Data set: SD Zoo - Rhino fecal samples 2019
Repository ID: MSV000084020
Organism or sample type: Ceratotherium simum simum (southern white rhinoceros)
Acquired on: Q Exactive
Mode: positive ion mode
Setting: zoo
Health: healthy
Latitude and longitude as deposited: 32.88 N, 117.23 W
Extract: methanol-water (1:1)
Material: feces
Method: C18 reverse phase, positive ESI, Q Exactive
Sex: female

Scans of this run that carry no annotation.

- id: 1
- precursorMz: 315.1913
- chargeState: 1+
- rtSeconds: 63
         m/z            I
     62.9079           51
     70.0656           79
    101.0598          188
    116.9828           64
    125.8628           67
    185.1506           62
    315.1917          999
//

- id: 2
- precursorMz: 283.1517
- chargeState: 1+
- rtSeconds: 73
         m/z            I
     97.0757           97
    168.1000           55
    221.1507          103
    279.8070           62
    283.1525          999
//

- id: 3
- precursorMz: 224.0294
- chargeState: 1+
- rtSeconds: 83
         m/z            I
     55.0546           53
     62.9821           51
     71.0494           58
     79.0479           50
     87.0444           66
    107.0855          130
    124.0759           84
    138.0181           86
    147.1165           64
    149.0955           59
    165.0546           94
    180.0388           64
    224.0297          999
//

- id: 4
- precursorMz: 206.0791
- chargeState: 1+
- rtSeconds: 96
         m/z            I
     99.0454          141
    105.9745          147
    134.0959          416
    161.1321          327
    163.0746          148
    206.0788          999
//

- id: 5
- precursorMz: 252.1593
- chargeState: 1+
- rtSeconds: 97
         m/z            I
     51.0743           43
    165.0656           96
    172.9528           88
    190.1222           74
    252.1591          999
//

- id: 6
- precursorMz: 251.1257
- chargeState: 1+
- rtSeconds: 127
         m/z            I
    151.1226           77
    193.1167           71
    237.0790           97
    251.1249          999
//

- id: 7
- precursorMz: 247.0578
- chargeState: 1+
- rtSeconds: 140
         m/z            I
     60.0448           53
     68.0591           48
    105.0699           35
    144.0418           39
    148.9148           40
    200.1649           53
    228.0876          140
    229.0807          104
    247.0578          999
//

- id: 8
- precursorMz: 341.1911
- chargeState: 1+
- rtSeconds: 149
         m/z            I
    127.0499          979
    130.0862          999
//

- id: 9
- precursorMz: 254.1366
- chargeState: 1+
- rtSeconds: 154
         m/z            I
     52.9375           34
     62.0499           33
     63.9162           34
     83.0492           47
     93.0704           62
     95.0854           54
    107.0855           62
    109.0647           60
    112.0760           46
    119.0860           52
    123.0794           44
    135.0806           42
    219.1374           62
    236.0370           96
    236.1284           80
    254.1364          999
//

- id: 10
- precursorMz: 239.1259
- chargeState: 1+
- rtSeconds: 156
         m/z            I
     84.0810           40
     95.0855           96
    105.0701           46
    107.0853           42
    109.0657           48
    117.9691           38
    135.1175           59
    137.0960           50
    176.8887           37
    194.1366           37
    200.0702           40
    218.0289           42
    221.1148           91
    221.1899           60
    221.9062           44
    239.1257          999
//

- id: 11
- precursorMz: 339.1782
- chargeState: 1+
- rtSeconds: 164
         m/z            I
     84.0807           54
    105.0609           43
    107.0491          121
    321.1383           67
    339.1775          999
//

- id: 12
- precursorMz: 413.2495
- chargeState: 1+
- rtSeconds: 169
         m/z            I
     75.8741           41
     82.0654           42
    133.9618           43
    145.0632           56
    220.8993           46
    403.9846           54
    413.2545          999
//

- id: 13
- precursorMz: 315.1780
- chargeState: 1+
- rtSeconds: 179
         m/z            I
     67.0546           30
     70.0656           34
     73.0112           31
     84.0810           42
    101.0595           73
    112.0759           38
    113.9748           32
    123.0444           64
    133.0650           57
    149.0591           44
    195.1002           44
    223.0752           37
    269.0822           87
    315.1776          999
//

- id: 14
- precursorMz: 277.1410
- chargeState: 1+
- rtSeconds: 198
         m/z            I
     67.0544           52
     84.0808           46
     85.0642           39
     85.0858           38
     95.0855           72
    119.0857           38
    120.1590           36
    121.1013           58
    176.1434           48
    240.0506           41
    277.1412          999
//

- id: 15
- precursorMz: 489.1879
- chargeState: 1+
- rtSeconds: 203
         m/z            I
     52.9851           50
    196.0405           82
    204.0632           90
    209.0561           59
    489.1865          999
//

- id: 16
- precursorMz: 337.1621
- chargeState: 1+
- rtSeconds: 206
         m/z            I
     55.0546           55
     72.0812           75
     81.0704           49
     84.0809           44
    107.0857           61
    118.9685           41
    123.0809           49
    151.1912           50
    227.0806           81
    265.0878           53
    309.1781           55
    319.1522          158
    319.2276           59
    337.1625          999
//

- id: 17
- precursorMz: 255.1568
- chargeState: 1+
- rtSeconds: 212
         m/z            I
     67.0548           93
     71.0493           92
     79.0543           58
     83.0492           49
     93.0703           63
    107.0855           92
    121.1010           73
    133.1011           50
    157.1015           93
    174.1389           65
    177.1282           49
    181.1009           65
    185.1626           56
    196.2436           64
    228.9844           56
    237.1850          102
    255.1561          999
//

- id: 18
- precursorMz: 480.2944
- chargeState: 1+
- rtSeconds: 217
         m/z            I
     87.9077           33
    107.0205           37
    118.0862           81
    127.0866           34
    137.8428           49
    140.1336           36
    199.9682           35
    252.1573          100
    366.2247          128
    462.2438           74
    480.2981          999
//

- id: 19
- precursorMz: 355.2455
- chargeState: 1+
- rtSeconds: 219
         m/z            I
     74.0602           35
     79.0546           35
     81.0699           34
     84.0807           43
     95.0487           31
     97.1015           41
    100.0756           69
    107.0487           42
    109.0648           36
    109.1009           31
    121.1009           47
    136.0623           33
    160.8490           29
    193.1219           34
    207.0995           36
    208.9965           29
    231.8866           32
    263.0716           38
    355.2459          999
//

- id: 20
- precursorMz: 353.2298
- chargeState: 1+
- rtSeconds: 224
         m/z            I
     67.0543           29
     69.0704           32
     70.0656           24
     84.0812           29
    102.1031           25
    111.0056           24
    137.0578           31
    137.0959           25
    180.1018           34
    353.2309          999
//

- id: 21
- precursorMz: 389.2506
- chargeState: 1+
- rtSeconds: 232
         m/z            I
     84.0808           45
     89.9204           52
    104.0706           48
    121.0647           49
    389.2491          999
//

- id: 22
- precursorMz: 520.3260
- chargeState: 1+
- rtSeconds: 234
         m/z            I
     53.9338           48
     98.0487           61
    110.0716           70
    223.8797           68
    402.2644          232
    520.3274          999
//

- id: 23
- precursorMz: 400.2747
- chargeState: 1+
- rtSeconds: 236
         m/z            I
     51.9773           30
     78.0557           36
     91.0544           31
    116.0718           42
    123.0418           40
    145.9835           34
    172.0509           43
    337.2700           50
    365.1917           50
    381.2617           62
    382.2614           62
    400.2760          999
//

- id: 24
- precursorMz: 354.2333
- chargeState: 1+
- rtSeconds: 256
         m/z            I
     67.0547           77
     72.8879           57
     81.0700          121
    109.0647           98
    123.0414           98
    131.0852           81
    144.0221           92
    147.1169           78
    259.8002           74
    318.2056          106
    336.2136           98
    354.2325          999
//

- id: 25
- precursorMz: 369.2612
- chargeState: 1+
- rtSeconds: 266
         m/z            I
     62.9246           19
     66.0437           20
     81.0699           21
     84.9356           20
    109.1013           29
    123.0414           48
    123.1169           25
    145.1013           29
    147.9417           20
    172.9014           20
    195.0988           46
    209.0782           48
    342.9750           22
    351.2557           29
    369.2609          999
//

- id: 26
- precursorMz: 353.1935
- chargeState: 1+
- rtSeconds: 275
         m/z            I
     93.0693           48
    160.9167           40
    251.1946           40
    353.1927          999
//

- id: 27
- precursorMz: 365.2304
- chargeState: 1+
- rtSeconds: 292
         m/z            I
     82.0011           24
    107.0498           28
    193.0837           33
    365.2296          999
//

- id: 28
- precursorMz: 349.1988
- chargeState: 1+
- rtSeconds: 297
         m/z            I
     81.0701           93
     95.0856           69
    102.0269           54
    187.8291           59
    225.0353           60
    302.8138           55
    349.1982          999
//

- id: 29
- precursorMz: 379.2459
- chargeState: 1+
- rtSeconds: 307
         m/z            I
     53.0843           38
     54.9046           39
     58.0665           36
     81.0697           64
    268.7595           50
    379.2467          999
//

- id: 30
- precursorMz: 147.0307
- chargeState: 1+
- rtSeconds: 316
         m/z            I
     64.9276           32
     91.0542           36
     97.0076           40
    105.0699           28
    119.0492           33
    119.0855           38
    122.0193           67
    123.9644          205
    124.0149          999
    130.0286           31
    142.0256          143
    147.0309           47
//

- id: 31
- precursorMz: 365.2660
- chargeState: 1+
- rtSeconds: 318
         m/z            I
    343.4223           23
    365.2666          999
//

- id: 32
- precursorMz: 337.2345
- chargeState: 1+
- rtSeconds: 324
         m/z            I
     89.9643           54
    263.8513           63
    337.2343          999
//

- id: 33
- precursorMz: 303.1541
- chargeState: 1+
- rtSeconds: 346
         m/z            I
     57.0703           43
     70.0654           78
     71.0860           41
     81.0699           50
     88.0757          118
     95.0859           33
    106.0863          100
    109.1019           54
    123.0801           34
    130.8823           33
    151.0753           49
    179.1054           37
    263.1942           35
    284.2943           76
    297.8755           40
    303.1551          999
//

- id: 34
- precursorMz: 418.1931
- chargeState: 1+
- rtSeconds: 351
         m/z            I
     56.9652          157
     84.9632           32
    123.0416           91
    170.9637          139
    188.9737          150
    197.0795           48
    225.2406           32
    274.2211           37
    281.1782           89
    295.1945          268
    299.1896          492
    313.2053          156
    317.2004          235
    359.1537           67
    377.1669          745
    378.1699           85
    395.1778          999
    396.1791           91
    413.1871          120
//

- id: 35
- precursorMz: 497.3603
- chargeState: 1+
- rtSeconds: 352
         m/z            I
     55.0524           38
     74.1090           44
     87.9587           41
    123.0416          143
    197.1283           45
    234.2586           55
    343.3650           53
    497.3619          999
//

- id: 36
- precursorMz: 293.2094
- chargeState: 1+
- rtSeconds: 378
         m/z            I
     55.0546           52
     66.9719           49
     67.0544           89
     69.0703           91
     81.0701          185
     83.0856           77
     93.0699          121
     95.0855          158
    105.0698           75
    105.8922           62
    109.0653           67
    109.1011           74
    111.0803           84
    121.1010           80
    132.1437           57
    133.1014           57
    166.8031           54
    178.9350           60
    179.0676           56
    184.0912           57
    220.0101           57
    235.0944          137
    275.2012          149
    293.2090          999
//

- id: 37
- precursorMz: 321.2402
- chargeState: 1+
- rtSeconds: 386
         m/z            I
     50.0425           46
     55.9438           49
     69.0700           69
    244.2252           68
    321.2380          999
//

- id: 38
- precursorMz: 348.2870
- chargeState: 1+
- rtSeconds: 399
         m/z            I
    314.7251           61
    348.2888          999
//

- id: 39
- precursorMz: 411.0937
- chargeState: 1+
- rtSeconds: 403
         m/z            I
     95.0859           80
    123.0413          117
    149.0963          243
    195.0989           72
    223.0956           95
    237.1104           76
    355.2471           79
    386.9678           63
    411.0940          999
//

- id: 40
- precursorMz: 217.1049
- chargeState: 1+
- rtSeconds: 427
         m/z            I
     71.0968           49
     80.9480          474
     90.9769           68
    133.1010           74
    217.1047          999
//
